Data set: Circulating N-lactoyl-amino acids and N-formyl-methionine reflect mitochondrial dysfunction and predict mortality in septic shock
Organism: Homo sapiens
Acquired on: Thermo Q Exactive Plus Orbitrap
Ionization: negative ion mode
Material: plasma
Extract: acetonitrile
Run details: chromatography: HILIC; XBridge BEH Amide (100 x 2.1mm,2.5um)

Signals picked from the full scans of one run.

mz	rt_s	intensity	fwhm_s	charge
113.036	337	5.0e4	6	-
116.960	338	5.6e5	5	-
196.926	338	1.9e5	9	-
72.009	338	1.8e5	4	-
177.040	338	1.6e5	7	-
296.882	338	1.3e5	6	-
269.088	338	9.5e4	5	-
156.964	338	8.8e4	4	-
106.041	338	7.1e4	9	-
546.824	338	4.8e4	5	-
327.153	339	6.4e5	5	-
199.001	339	5.8e5	5	-
212.160	339	5.5e5	5	-
129.019	339	4.8e5	6	-
155.046	339	4.8e5	6	1
105.019	339	4.4e5	6	-
236.861	339	4.3e5	6	-
191.056	339	3.3e5	7	-
91.030	339	2.4e5	8	-
350.869	339	2.1e5	9	-
150.023	339	2.0e5	6	-
95.986	339	1.8e5	6	-
286.060	339	1.2e5	5	-
394.859	339	1.1e5	18	-
72.970	339	1.1e5	6	-
109.041	339	9.3e4	6	-
254.891	339	8.9e4	5	-
106.059	339	8.1e4	7	-
111.009	339	5.5e4	6	-
628.769	339	4.4e4	5	-
166.984	339	4.4e4	5	-
138.020	339	4.1e4	6	-
103.040	340	6.4e5	12	1
117.019	340	5.5e5	4	-
160.949	340	3.6e5	7	-
193.035	340	2.8e5	5	-
159.066	340	2.3e5	4	-
72.993	340	2.0e5	8	-
120.055	340	2.0e5	4	-
126.905	341	1.0e5	6	-
99.045	341	6.5e4	7	-
282.057	343	8.4e5	5	-
179.038	343	7.7e5	5	-
196.983	343	6.6e5	5	-
500.977	343	5.5e5	5	-
311.099	343	2.8e5	6	-
672.971	344	5.8e5	8	-
171.028	344	5.0e5	17	-
664.983	344	4.5e5	5	-
754.973	344	4.3e5	11	-
337.060	344	4.3e5	7	-
746.987	344	3.6e5	10	-
419.063	344	3.3e5	9	-
174.037	344	2.6e5	34	-
813.015	345	5.2e5	7	-
566.043	345	4.8e5	6	-
308.031	345	3.6e5	23	-
362.033	345	3.5e5	5	-
472.037	345	3.3e5	33	-
836.976	345	3.3e5	11	-
198.027	345	2.9e5	5	-
705.985	345	2.5e5	8	-
334.049	345	2.2e5	6	-
226.027	345	2.1e5	30	-
140.009	345	1.9e5	9	-
583.070	345	1.7e5	6	-
223.029	346	8.2e5	32	-
238.031	346	7.2e5	6	-
484.040	346	7.2e5	5	-
650.053	346	6.9e5	5	-
732.057	346	5.4e5	5	-
97.027	346	3.3e5	9	-
128.005	346	2.8e5	22	-
181.013	346	2.3e5	15	-
895.019	346	2.0e5	6	-
73.002	346	1.4e5	8	-
469.057	347	5.0e5	30	-
79.451	347	4.2e5	6	-
222.908	347	3.5e5	6	-
616.020	347	3.4e5	17	-
897.508	347	2.8e5	33	-
879.546	347	2.1e5	8	-
918.979	347	2.0e5	7	-
126.006	347	1.9e5	6	-
280.031	347	1.8e5	5	-
70.339	347	1.8e5	17	-
70.451	347	1.2e5	5	-
70.340	348	7.7e5	21	-
686.018	348	4.6e5	9	-
838.545	348	3.6e5	7	-
387.060	348	3.3e5	17	-
850.525	348	3.1e5	9	-
222.983	348	2.0e5	7	-
82.114	348	1.8e5	31	-
354.016	348	1.5e5	13	-
691.193	348	1.5e5	9	-
109.986	348	1.3e5	9	-
127.997	349	7.8e5	13	-
141.934	349	6.1e5	9	-
727.019	349	5.8e5	14	-
768.020	349	5.1e5	9	2
944.006	349	4.2e5	11	-
780.503	349	3.6e5	14	-
973.028	349	2.5e5	13	-
701.023	349	1.9e5	22	-
183.064	349	1.8e5	14	-
117.259	349	1.5e5	20	-
910.993	349	1.4e5	7	-
140.108	351	6.3e5	9	-
809.023	351	5.3e5	11	-
616.497	351	3.7e5	10	-
125.993	351	1.6e5	14	-
121.044	352	5.4e5	5	-
305.000	352	5.4e5	30	-
341.109	352	5.0e5	5	-
223.005	352	4.3e5	25	-
305.052	352	3.9e5	33	-
386.993	352	3.7e5	32	-
838.042	352	2.7e5	18	-
809.524	352	2.4e5	7	-
645.016	352	2.3e5	17	-
741.005	352	1.9e5	13	-
932.530	352	1.2e5	6	-
537.016	353	5.7e5	16	-
79.451	353	3.6e5	5	-
592.029	353	3.6e5	16	-
619.020	353	3.1e5	21	-
799.047	353	2.7e5	18	-
223.038	353	2.5e5	22	-
891.527	353	2.2e5	11	-
124.006	353	2.2e5	11	-
88.563	353	1.1e5	17	-
719.083	354	8.2e5	5	-
331.050	354	8.2e5	6	-
128.035	354	5.9e5	6	-
210.050	354	5.0e5	5	-
801.087	354	4.5e5	5	-
743.044	354	3.4e5	5	-
595.492	354	1.7e5	16	-
413.054	355	7.0e5	7	-
495.056	355	5.8e5	5	-
97.027	355	3.6e5	7	-
195.051	355	3.4e5	20	-
228.062	355	2.0e5	5	-
412.992	355	1.6e5	13	-
318.069	356	4.3e5	13	-
176.044	356	2.7e5	10	-
340.050	356	2.5e5	10	-
144.025	357	4.7e5	34	-
258.047	357	3.3e5	6	-
400.072	357	3.2e5	7	-
127.997	359	6.0e5	9	-
599.064	359	5.3e5	6	-
432.048	359	5.1e5	6	-
514.050	359	2.9e5	5	-
293.034	359	2.9e5	6	-
141.050	359	2.6e5	11	-
188.045	359	2.4e5	7	-
375.036	359	1.8e5	5	-
73.002	359	1.8e5	17	-
141.129	359	1.3e5	10	-
350.045	360	6.8e5	6	-
239.077	360	6.2e5	5	-
681.067	360	4.7e5	5	-
295.052	360	4.1e5	6	-
79.451	360	3.4e5	8	-
211.030	360	2.7e5	6	-
494.995	360	2.3e5	18	-
920.547	360	1.8e5	6	-
113.036	360	1.6e5	7	-
114.020	360	1.4e5	9	-
268.042	361	5.4e5	9	-
304.846	361	3.3e5	10	-
377.055	361	2.6e5	8	-
280.979	361	2.1e5	22	-
116.972	362	8.0e5	36	-
237.069	362	1.9e5	13	-
140.994	363	5.9e5	18	-
91.030	363	2.2e5	16	-
207.008	363	1.7e5	6	-
247.984	363	1.5e5	21	-
81.991	364	3.1e5	39	-
305.205	364	2.7e5	7	-
223.133	364	2.5e5	8	-
329.988	364	1.8e5	15	-
126.017	364	1.6e5	43	-
131.083	366	8.4e5	5	-
332.034	366	3.4e5	5	-
228.049	366	3.3e5	5	-
250.031	367	6.9e5	5	-
141.041	367	6.4e5	26	-
168.028	367	6.3e5	5	-
338.095	367	5.4e5	5	-
598.955	367	4.7e5	7	-
504.971	367	2.4e5	9	-
803.961	368	6.2e5	11	-
688.973	368	5.4e5	7	-
721.959	368	4.1e5	7	-
113.993	368	3.1e5	36	-
966.958	368	1.8e5	10	-
832.983	369	6.4e5	8	-
669.479	369	4.6e5	13	-
920.045	369	4.3e5	7	-
657.499	370	8.2e5	10	-
680.958	370	7.6e5	22	-
850.024	370	5.1e5	7	-
885.965	370	4.8e5	10	-
698.499	370	4.7e5	11	2
387.060	370	4.2e5	10	-
838.043	370	4.2e5	8	2
106.986	370	4.0e5	36	-
79.451	370	3.7e5	7	-
553.013	370	3.5e5	34	-
97.027	370	3.2e5	17	-
96.759	370	3.2e5	33	-
118.969	370	3.2e5	11	-
304.842	370	3.1e5	6	-
73.002	370	2.8e5	7	-
821.504	370	2.7e5	6	-
815.943	370	2.4e5	10	-
263.020	370	2.2e5	15	-
809.524	370	1.9e5	14	-
354.016	370	1.5e5	15	-
305.047	371	6.7e5	33	-
411.991	371	6.2e5	23	1
533.992	371	6.1e5	13	-
469.064	371	6.0e5	32	-
862.002	371	6.0e5	8	-
594.990	371	5.2e5	11	2
873.984	371	4.6e5	9	-
76.257	371	4.5e5	34	-
914.986	371	4.4e5	10	-
305.200	371	4.0e5	9	-
897.943	371	3.4e5	7	-
645.016	371	3.4e5	7	-
183.014	371	3.2e5	36	-
932.026	371	3.1e5	8	-
238.994	371	2.4e5	8	-
804.463	371	2.2e5	18	-
689.474	371	1.6e5	8	-
91.225	371	1.4e5	6	-
545.973	372	4.5e5	11	-
155.033	372	4.4e5	34	-
780.503	372	3.7e5	9	-
955.986	372	3.6e5	6	-
710.480	372	3.6e5	15	2
124.998	372	1.9e5	24	-
328.000	372	1.7e5	17	-
88.563	372	1.6e5	8	-
70.340	374	8.3e5	8	-
455.014	374	8.1e5	11	-
534.016	374	7.3e5	8	-
717.044	374	6.1e5	11	-
768.021	374	5.8e5	8	-
635.992	374	5.5e5	21	-
727.020	374	5.5e5	8	2
833.485	374	5.2e5	6	-
809.022	374	5.1e5	8	-
686.018	374	4.6e5	6	-
860.995	374	4.6e5	10	-
553.988	374	4.2e5	14	-
792.483	374	3.8e5	16	-
673.028	374	3.7e5	10	-
891.025	374	3.7e5	8	-
590.968	374	3.0e5	7	-
126.006	374	2.8e5	10	-
676.993	374	2.8e5	9	-
973.026	374	2.7e5	7	-
387.279	374	2.6e5	8	-
967.966	374	2.3e5	14	-
879.546	374	2.2e5	8	-
82.114	374	2.1e5	5	-
763.462	374	2.0e5	8	-
956.490	374	2.0e5	5	-
108.007	374	1.8e5	30	-
778.992	375	8.2e5	11	-
127.997	375	7.8e5	14	-
647.972	375	6.3e5	16	-
628.478	375	4.6e5	9	-
575.495	375	4.4e5	11	-
944.006	375	3.9e5	9	-
606.971	375	3.4e5	21	-
729.975	375	2.9e5	20	-
639.956	375	2.8e5	14	-
722.461	375	2.7e5	15	-
265.017	375	2.7e5	33	-
845.966	375	2.5e5	15	-
802.953	375	1.9e5	22	-
245.997	375	1.5e5	8	-
95.025	375	1.2e5	29	-
368.977	376	7.1e5	6	-
101.011	376	1.6e5	31	-
286.974	377	7.6e5	8	-
434.948	377	2.2e5	3	-
113.024	377	1.8e5	24	-
87.009	378	4.0e5	12	-
168.078	378	3.3e5	8	-
104.036	378	2.9e5	5	-
164.978	378	2.3e5	16	-
261.059	378	1.9e5	4	-
143.035	378	1.4e5	6	-
118.051	378	1.0e5	16	-
93.046	378	9.6e4	11	-
127.051	378	9.2e4	12	-
105.019	378	8.3e4	23	-
156.013	378	7.6e4	23	-
113.036	378	7.5e4	24	-
227.087	378	7.0e4	24	-
129.019	379	5.6e5	8	-
581.044	379	5.2e5	7	1
131.046	379	4.0e5	11	-
347.003	379	2.9e5	12	-
117.019	379	2.8e5	9	-
174.088	379	2.5e5	7	-
457.030	379	2.4e5	5	1
539.033	379	1.9e5	6	-
71.014	379	1.5e5	39	-
128.035	379	1.4e5	8	-
111.009	379	1.4e5	12	-
196.054	379	1.4e5	16	-
663.047	379	1.3e5	5	-
687.008	379	1.2e5	7	-
227.005	379	1.1e5	12	-
523.002	379	1.0e5	6	-
149.045	379	1.0e5	17	-
146.025	379	8.5e4	23	-
562.995	379	8.3e4	6	-
177.040	379	7.9e4	7	-
159.030	379	7.0e4	6	-
283.029	379	6.7e4	5	-
102.056	379	6.6e4	6	-
97.030	379	6.0e4	8	-
199.007	379	5.9e4	6	-
242.985	379	5.7e4	13	-
100.004	379	5.4e4	22	-
116.010	379	3.7e4	7	-
671.077	381	8.1e5	5	1
693.059	381	5.5e5	5	-
132.030	381	5.3e5	6	-
146.046	381	4.9e5	6	-
629.112	381	4.3e5	5	-
147.030	381	3.8e5	10	-
395.056	381	3.4e5	5	-
117.016	381	3.1e5	6	-
166.984	381	3.1e5	6	-
341.999	381	2.8e5	4	-
351.009	381	2.8e5	5	-
431.023	381	2.7e5	5	-
166.015	381	2.6e5	5	-
157.523	381	2.3e5	5	-
190.036	381	2.1e5	5	-
695.058	381	2.1e5	5	-
115.004	381	2.1e5	8	-
261.073	381	2.0e5	5	-
78.265	381	1.8e5	5	-
201.025	381	1.7e5	7	-
131.083	381	1.6e5	7	-
122.025	381	1.6e5	8	-
293.176	381	1.5e5	6	-
621.037	381	1.4e5	6	-
160.061	381	1.2e5	6	-
134.017	381	1.2e5	6	-
605.005	381	1.1e5	6	-
348.999	381	1.1e5	7	-
357.029	381	1.0e5	5	-
112.040	381	1.0e5	4	-
197.093	381	8.5e4	8	-
203.067	381	7.9e4	10	-
515.015	381	6.4e4	6	-
92.043	381	5.1e4	6	-
163.025	381	4.2e4	21	-
92.975	381	3.9e4	21	-
255.233	382	1.9e5	256	-
131.035	382	1.8e5	23	-
221.067	382	1.4e5	92	-
87.045	382	1.4e5	24	-
150.056	382	8.6e4	23	-
727.001	382	5.0e4	6	-
312.823	382	4.9e4	16	-
281.249	382	4.2e4	17	-
265.075	382	2.9e4	20	-
112.999	382	2.8e4	18	-
165.040	383	4.6e5	16	-
91.030	383	2.2e5	8	-
396.115	383	1.9e5	5	-
114.020	383	1.3e5	25	-
80.012	383	1.3e5	16	-
176.044	383	1.2e5	14	-
112.937	384	5.9e5	6	-
155.046	384	1.5e5	16	-
248.973	384	1.3e5	24	-
191.056	384	5.4e4	22	-
122.968	384	5.1e4	13	-
125.036	384	3.5e4	16	-
171.066	384	2.9e4	5	-
368.976	385	3.1e5	10	-
352.946	385	2.4e5	11	-
270.943	385	2.3e5	12	-
434.949	385	2.0e5	10	-
392.938	385	1.4e5	9	-
